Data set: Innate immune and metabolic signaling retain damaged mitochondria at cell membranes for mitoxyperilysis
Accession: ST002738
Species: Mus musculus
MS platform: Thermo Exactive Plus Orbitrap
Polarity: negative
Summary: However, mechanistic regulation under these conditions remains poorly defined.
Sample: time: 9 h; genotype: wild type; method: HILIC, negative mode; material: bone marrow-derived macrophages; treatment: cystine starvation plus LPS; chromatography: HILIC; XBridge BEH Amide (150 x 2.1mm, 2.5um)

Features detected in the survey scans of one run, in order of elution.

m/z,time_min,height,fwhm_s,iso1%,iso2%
680.733,20.68,4.0e5,10,51,-
698.722,20.68,1.7e5,10,56,-
621.203,20.68,1.7e5,10,76,-
505.663,20.68,1.6e5,7,-,-
220.971,20.68,1.4e5,107,-,-
600.196,20.68,9.8e4,10,-,-
173.004,20.68,9.0e4,79,-,-
710.744,20.68,7.4e4,10,-,-
671.209,20.68,6.5e4,12,63,-
729.721,20.68,6.5e4,10,-,-
398.130,20.68,6.1e4,10,-,-
111.009,20.68,5.5e4,102,-,-
222.968,20.68,5.4e4,109,-,-
422.178,20.68,5.0e4,12,-,-
641.199,20.68,4.3e4,10,-,-
671.727,20.68,3.2e4,10,-,-
473.667,20.72,3.1e5,10,36,-
288.131,20.72,6.5e4,25,-,-
532.237,20.72,5.9e4,10,-,-
766.935,20.72,3.9e4,10,-,-
314.133,20.72,3.5e4,12,-,-
515.624,20.77,3.9e5,10,-,-
498.656,20.77,2.0e5,10,51,-
567.720,20.77,1.5e5,15,55,-
895.838,20.77,1.1e5,10,60,-
516.621,20.77,1.1e5,10,-,-
195.051,20.77,9.6e4,97,-,-
323.029,20.77,6.7e4,150,-,-
245.086,20.77,3.5e4,30,-,-
202.120,20.81,4.8e5,15,6,-
782.274,20.81,2.5e5,12,66,-
731.748,20.81,1.8e5,12,72,-
598.283,20.81,9.3e4,15,-,-
855.301,20.81,5.0e4,10,-,-
800.262,20.81,4.9e4,12,84,-
808.276,20.85,1.7e5,15,32,-
484.167,20.85,7.9e4,15,31,-
433.643,20.85,5.0e4,12,-,-
398.104,20.85,4.7e4,87,-,-
147.030,20.85,3.9e4,82,-,-
174.041,20.85,3.8e4,82,-,-
403.633,20.85,3.5e4,15,-,-
748.255,20.85,3.3e4,17,-,-
276.091,20.85,3.2e4,12,-,-
647.722,20.89,7.7e5,10,60,-
567.702,20.89,6.5e5,10,50,-
133.014,20.89,2.7e5,72,-,-
298.138,20.89,2.4e5,15,9,-
129.019,20.89,2.0e5,87,-,-
426.022,20.89,1.7e5,152,11,-
274.094,20.89,9.1e4,15,-,-
252.112,20.89,8.1e4,15,-,-
221.800,20.89,6.6e4,55,-,-
217.132,20.89,5.1e4,15,-,-
482.756,20.89,5.0e4,99,57,-
172.145,20.89,4.7e4,12,-,-
160.061,20.89,4.2e4,15,-,-
373.622,20.89,3.2e4,15,-,-
85.029,20.93,2.5e5,92,-,-
539.688,20.93,1.3e5,15,54,-
568.692,20.93,5.1e4,10,-,-
883.814,20.93,4.0e4,12,69,-
560.695,20.97,5.8e5,12,44,-
794.896,20.97,8.4e4,12,82,-
820.952,20.97,6.2e4,12,100,-
810.960,20.97,5.9e4,20,88,-
640.750,20.97,5.8e4,10,42,-
176.936,20.97,3.8e4,102,-,-
259.141,21.01,8.5e5,15,8,-
888.830,21.01,1.4e5,10,98,-
688.731,21.01,1.4e5,10,55,-
781.782,21.01,1.1e5,12,-,-
546.696,21.01,9.7e4,10,-,-
344.194,21.01,9.1e4,12,-,-
638.206,21.01,8.5e4,12,-,-
242.151,21.01,4.1e4,37,-,-
816.279,21.06,4.7e4,20,-,-
560.713,21.10,3.9e5,15,55,-
438.173,21.10,2.4e5,10,18,-
590.723,21.10,5.7e4,12,-,-
578.701,21.10,4.0e4,12,-,-
225.796,21.10,3.9e4,55,-,-
556.195,21.14,6.0e4,12,-,-
711.236,21.14,6.0e4,10,-,-
584.155,21.14,5.4e4,12,-,-
742.927,21.14,4.7e4,10,103,-
790.268,21.14,3.2e4,27,-,-
483.675,21.18,7.4e4,10,-,-
223.798,21.18,7.0e4,60,-,-
761.761,21.18,6.1e4,15,53,-
806.949,21.18,4.6e4,10,183,-
505.172,21.18,3.5e4,17,-,-
816.615,21.18,3.0e4,27,-,-
579.708,21.22,8.8e4,10,-,-
840.629,21.22,7.9e4,10,102,-
575.700,21.26,4.4e5,10,46,-
671.264,21.26,1.9e5,10,-,-
657.249,21.26,8.7e4,10,-,-
882.812,21.26,8.6e4,10,-,-
789.899,21.26,8.6e4,7,163,-
790.400,21.26,8.1e4,7,-,-
896.809,21.26,7.0e4,10,85,-
812.777,21.26,5.8e4,12,76,-
259.130,21.26,3.5e4,82,-,-
469.143,21.26,3.3e4,22,-,-
306.076,21.30,2.9e5,99,-,-
94.981,21.30,2.5e5,85,-,-
863.301,21.30,3.9e4,10,89,-
76.970,21.30,3.8e4,109,-,-
410.178,21.30,3.6e4,12,-,-
568.692,21.35,3.4e5,10,55,-
465.670,21.35,2.3e5,10,-,-
648.748,21.35,8.0e4,12,47,-
596.652,21.35,4.0e4,10,-,-
160.062,21.39,2.5e5,12,-,-
868.298,21.39,2.0e5,12,36,12
728.749,21.39,1.6e5,10,-,-
463.654,21.39,1.1e5,12,42,-
635.681,21.39,9.5e4,12,56,-
100.040,21.39,9.2e4,12,-,-
106.041,21.39,5.4e4,12,-,-
801.618,21.39,4.4e4,10,115,-
413.130,21.39,4.0e4,15,-,-
620.717,21.43,2.3e5,10,-,-
554.695,21.43,1.7e5,12,46,-
584.268,21.43,1.7e5,12,29,-
648.730,21.43,1.1e5,7,54,-
493.664,21.43,4.0e4,10,-,-
330.178,21.43,2.9e4,17,-,-
600.226,21.47,1.6e5,7,-,-
174.947,21.51,2.3e5,109,-,-
796.945,21.51,6.0e4,15,134,-
230.126,21.55,2.0e5,20,9,-
538.698,21.55,1.8e5,10,-,-
826.624,21.55,8.7e4,10,87,-
875.316,21.55,7.6e4,10,-,-
641.740,21.60,7.9e5,7,50,-
191.020,21.60,3.5e5,90,6,-
716.708,21.60,1.6e5,7,56,-
475.653,21.60,1.3e5,12,33,-
454.648,21.60,9.8e4,12,-,-
565.194,21.60,8.0e4,10,-,-
505.664,21.60,4.6e4,12,-,-
484.659,21.64,1.8e5,12,36,-
535.182,21.64,9.3e4,10,-,-
508.179,21.64,7.9e4,17,51,-
106.041,21.64,5.5e4,12,-,-
282.157,21.64,4.8e4,22,-,-
116.929,21.64,3.6e4,102,-,-
145.098,21.64,2.9e4,17,-,-
867.807,21.68,2.2e5,7,90,-
649.719,21.68,1.4e5,10,-,-
284.123,21.68,8.7e4,15,-,-
586.199,21.68,5.6e4,10,-,-
577.194,21.68,4.7e4,10,-,-
260.078,21.68,4.6e4,17,-,-
534.691,21.72,1.0e5,12,-,-
637.225,21.72,4.2e4,10,-,-
635.722,21.76,2.4e5,10,44,-
380.167,21.76,1.4e5,10,-,-
818.249,21.76,5.4e4,15,-,-
613.259,21.80,7.3e4,15,-,-
533.191,21.84,9.3e5,10,45,-
544.680,21.84,4.2e5,7,-,-
160.062,21.84,3.1e5,7,-,-
521.168,21.84,3.0e5,7,40,-
531.140,21.84,2.3e5,7,-,-
434.135,21.84,1.1e5,7,-,-
416.184,21.84,8.5e4,12,-,-
154.051,21.84,5.7e4,12,-,-
323.098,21.84,5.4e4,12,-,-
316.162,21.84,3.5e4,10,-,-
464.146,21.89,6.0e5,10,39,-
539.688,21.89,3.3e5,7,-,-
514.669,21.89,1.1e5,10,52,-
455.140,21.89,1.1e5,10,-,-
100.040,21.89,7.7e4,10,-,-
535.674,21.89,6.7e4,10,-,-
563.660,21.89,4.3e4,15,-,-
179.056,21.89,3.4e4,22,-,-
716.749,21.93,1.0e5,12,-,-
557.689,21.93,3.0e4,10,-,-
542.220,21.97,3.5e5,7,-,-
459.700,21.97,1.9e5,7,-,-
201.136,21.97,4.6e4,27,-,-
134.047,22.01,9.1e5,52,-,-
356.103,22.01,2.4e5,50,13,-
296.082,22.01,1.8e5,50,11,-
394.183,22.01,1.5e5,7,-,-
184.886,22.01,1.4e5,35,-,-
161.842,22.01,8.8e4,37,-,-
242.151,22.01,8.8e4,12,-,-
186.884,22.01,8.2e4,37,-,-
220.853,22.01,7.0e4,42,-,-
222.850,22.01,5.7e4,35,-,-
797.776,22.01,4.5e4,10,-,-
625.708,22.01,4.1e4,10,-,-
545.172,22.05,8.6e5,10,42,-
584.208,22.05,6.6e5,7,48,-
621.218,22.05,1.1e5,10,-,-
595.696,22.05,9.4e4,10,51,-
685.749,22.05,8.0e4,7,-,-
515.161,22.05,6.7e4,10,-,-
536.166,22.05,6.7e4,10,47,-
563.161,22.05,3.6e4,10,-,-
258.182,22.09,2.3e5,10,-,-
627.791,22.09,6.2e4,7,-,-
575.184,22.09,4.2e4,10,-,-
626.200,22.18,1.6e5,7,-,-
230.151,22.18,3.5e4,10,-,-
158.847,22.22,2.3e5,30,-,-
163.840,22.22,7.8e4,30,-,-
592.668,22.22,7.1e4,7,-,-
136.863,22.26,9.1e5,166,-,-
127.897,22.26,3.3e5,166,-,-
556.236,22.26,1.3e5,10,-,-
579.163,22.30,3.9e5,7,40,-
221.800,22.30,2.9e5,67,-,-
223.798,22.30,2.8e5,67,-,-
225.796,22.30,1.5e5,67,-,-
214.833,22.30,4.3e4,55,-,-
159.114,22.34,7.5e5,12,5,-
138.860,22.34,1.1e5,154,-,-
212.835,22.34,4.9e4,52,-,-
227.101,22.43,9.2e5,17,6,-
270.971,22.43,1.6e5,20,-,-
146.095,22.43,1.5e5,17,-,-
133.014,22.43,9.5e4,30,-,-
332.059,22.43,8.8e4,50,-,-
187.120,22.43,6.1e4,20,-,-
308.099,22.43,3.8e4,25,-,-
303.087,22.43,3.7e4,17,-,-
334.056,22.43,3.6e4,25,-,-
306.960,22.43,3.5e4,206,-,-
309.104,22.43,3.5e4,15,-,-
203.057,22.47,2.7e5,22,-,-
319.060,22.47,2.0e5,20,10,83
313.185,22.47,1.1e5,15,-,-
341.192,22.47,9.3e4,15,-,-
265.057,22.47,7.6e4,22,-,-
205.054,22.47,6.6e4,20,-,-
323.056,22.47,6.3e4,22,-,-
293.063,22.47,6.2e4,25,-,-
271.081,22.47,6.1e4,22,-,-
318.063,22.47,5.0e4,17,-,-
208.935,22.47,4.4e4,20,-,-
233.060,22.47,4.1e4,25,-,-
211.078,22.47,4.1e4,17,-,-
261.039,22.47,4.0e4,22,-,-
369.198,22.47,3.6e4,20,-,-
347.216,22.47,3.3e4,17,-,-
295.015,22.47,3.1e4,25,-,-
135.051,22.47,3.1e4,50,-,-
314.123,22.47,3.0e4,17,-,-
291.040,22.47,2.9e4,27,-,-
255.107,22.51,3.8e5,25,7,-
156.078,22.51,3.0e5,25,-,-
231.063,22.51,1.7e5,22,-,-
209.081,22.51,1.3e5,20,-,-
174.101,22.51,1.1e5,20,-,-
272.968,22.51,9.5e4,20,-,-
289.045,22.51,8.5e4,30,-,-
185.091,22.51,7.9e4,20,-,-
195.051,22.51,3.6e4,32,-,-
287.044,22.55,7.6e4,27,-,-
132.057,22.55,5.9e4,57,-,-
145.052,22.55,3.7e4,37,-,-
125.900,22.63,8.4e5,30,-,-
535.646,22.63,3.3e5,7,-,-
307.151,22.63,1.7e5,17,15,-
114.936,22.63,5.5e4,89,-,-
150.067,22.63,4.5e4,50,-,-
168.043,22.63,3.6e4,10,-,-
161.093,22.63,3.4e4,25,-,-
106.041,22.75,8.8e5,50,3,-
91.030,22.75,3.5e5,60,-,-
124.052,22.75,8.5e4,62,-,-
105.046,22.75,5.7e4,25,-,-
118.041,22.75,4.5e4,57,-,-
131.036,22.75,3.4e4,12,-,-
107.036,22.75,3.1e4,30,-,-
160.052,22.75,3.1e4,50,-,-
109.041,22.80,6.7e5,67,-,-
121.041,22.80,1.1e5,60,-,-
421.123,22.80,1.1e5,15,-,-
359.123,22.80,6.9e4,12,-,-
130.041,22.80,6.5e4,50,-,-
120.057,22.80,4.7e4,50,-,-
163.062,22.80,3.6e4,57,-,-
443.105,22.80,3.6e4,12,-,-
175.062,22.80,3.0e4,52,-,-
405.149,22.84,1.2e5,15,13,-
381.105,22.84,5.8e4,15,-,-
377.065,22.84,3.4e4,15,-,-
116.934,22.88,3.3e4,75,-,-
567.202,22.88,3.0e4,10,-,-
82.030,23.00,2.4e5,62,-,-
122.036,23.00,1.9e5,45,-,-
136.052,23.00,1.7e5,52,-,-
148.052,23.00,1.2e5,60,-,-
137.036,23.00,1.2e5,60,-,-
110.036,23.00,7.9e4,72,-,-
112.040,23.00,5.5e4,92,-,-
150.031,23.00,4.8e4,65,-,-
123.056,23.00,4.7e4,67,-,-
94.030,23.00,3.9e4,72,-,-
178.062,23.00,2.9e4,57,-,-
119.025,23.05,6.2e4,60,-,-
164.047,23.05,5.9e4,52,-,-
139.051,23.05,5.7e4,72,-,-
166.062,23.05,4.5e4,50,-,-
151.051,23.05,3.1e4,65,-,-
136.863,23.09,4.6e5,37,-,-
186.865,23.09,3.3e4,100,-,-
169.062,23.13,3.6e4,72,-,-
125.036,23.21,2.6e5,47,-,-
134.036,23.21,1.3e5,65,-,-
152.047,23.21,8.1e4,62,-,-
127.051,23.21,7.1e4,57,-,-
84.028,23.21,6.6e4,47,-,-
126.031,23.21,4.3e4,57,-,-
93.009,23.21,4.0e4,45,-,-
101.036,23.21,3.7e4,67,-,-
117.031,23.21,3.0e4,60,-,-
97.041,23.34,2.4e5,62,-,-
108.020,23.34,8.9e4,55,-,-
174.992,23.34,7.0e4,152,-,-
140.047,23.34,6.2e4,55,-,-
107.025,23.38,2.6e5,47,-,-
99.020,23.38,1.8e5,60,-,-
69.009,23.38,8.3e4,72,-,-
123.020,23.38,8.1e4,47,-,-
141.030,23.38,7.1e4,45,-,-
138.031,23.38,6.8e4,42,-,-
155.046,23.38,6.2e4,57,-,-
127.015,23.38,4.1e4,72,-,-
153.031,23.38,3.7e4,67,-,-
143.046,23.38,3.2e4,52,-,-
86.025,23.42,4.2e5,67,-,-
95.025,23.42,3.1e5,57,-,-
113.036,23.42,3.0e5,57,-,-
92.025,23.42,2.9e5,50,-,-
111.020,23.42,2.6e5,62,-,-
65.014,23.42,2.6e5,47,-,-
65.998,23.42,1.9e5,47,-,-
102.020,23.42,1.8e5,62,-,-
110.025,23.42,4.9e4,77,-,-
115.051,23.42,4.4e4,67,-,-
87.020,23.42,4.0e4,97,-,-
98.036,23.42,3.4e4,67,-,-
120.020,23.42,3.0e4,45,-,-
97.004,23.42,2.9e4,57,-,-
84.009,23.46,3.0e5,60,-,-
72.009,23.46,1.0e5,77,-,-
115.015,23.46,4.3e4,60,-,-
135.020,23.46,3.1e4,62,-,-
212.910,23.50,7.4e4,122,-,-
129.031,23.50,6.2e4,70,-,-
99.028,23.54,7.9e4,102,-,-
96.009,23.58,3.6e5,129,3,-
100.004,23.63,1.5e5,70,-,-
126.020,23.63,3.4e4,82,-,-
139.015,23.63,3.1e4,47,-,-
112.004,23.88,6.6e4,85,-,-
210.910,23.92,1.5e5,167,-,-
132.030,23.92,1.2e5,229,-,-
237.971,23.92,6.3e4,344,-,-
130.015,23.92,4.4e4,92,-,-
118.015,23.92,3.7e4,67,-,-
238.969,23.96,2.3e5,439,-,-
240.968,24.12,6.0e4,379,-,-
190.986,24.12,5.0e4,339,-,-
204.955,24.12,4.7e4,124,-,-
291.988,24.17,6.3e4,264,-,-
212.928,24.29,4.6e4,252,-,-
267.945,24.33,8.0e4,329,-,-
175.962,24.37,5.0e4,311,-,-
209.931,24.37,3.0e4,212,-,-
235.974,24.41,1.6e5,363,-,-
250.981,24.41,3.0e4,65,-,-
174.955,24.46,3.7e4,416,-,-
366.927,24.50,6.8e4,194,-,-
190.965,24.50,4.9e4,299,-,-
269.945,24.50,3.5e4,279,-,-
134.866,24.54,9.3e4,102,-,-
249.978,24.62,6.6e5,286,-,-
221.842,24.62,8.3e4,197,-,-
207.934,24.62,7.2e4,261,-,-
174.970,24.62,6.5e4,284,-,-
408.937,24.62,6.2e4,217,-,-
444.904,24.62,4.4e4,269,-,-
179.842,24.62,3.6e4,194,-,-
299.866,24.62,2.9e4,184,-,-
189.957,24.66,1.4e5,281,-,-
218.960,24.66,6.9e4,296,-,-
190.950,24.66,4.9e4,339,-,-
88.988,24.71,2.9e5,162,-,-
202.928,24.75,4.6e4,242,-,-
250.981,24.75,3.4e4,167,-,-
188.949,24.79,1.9e5,266,-,-
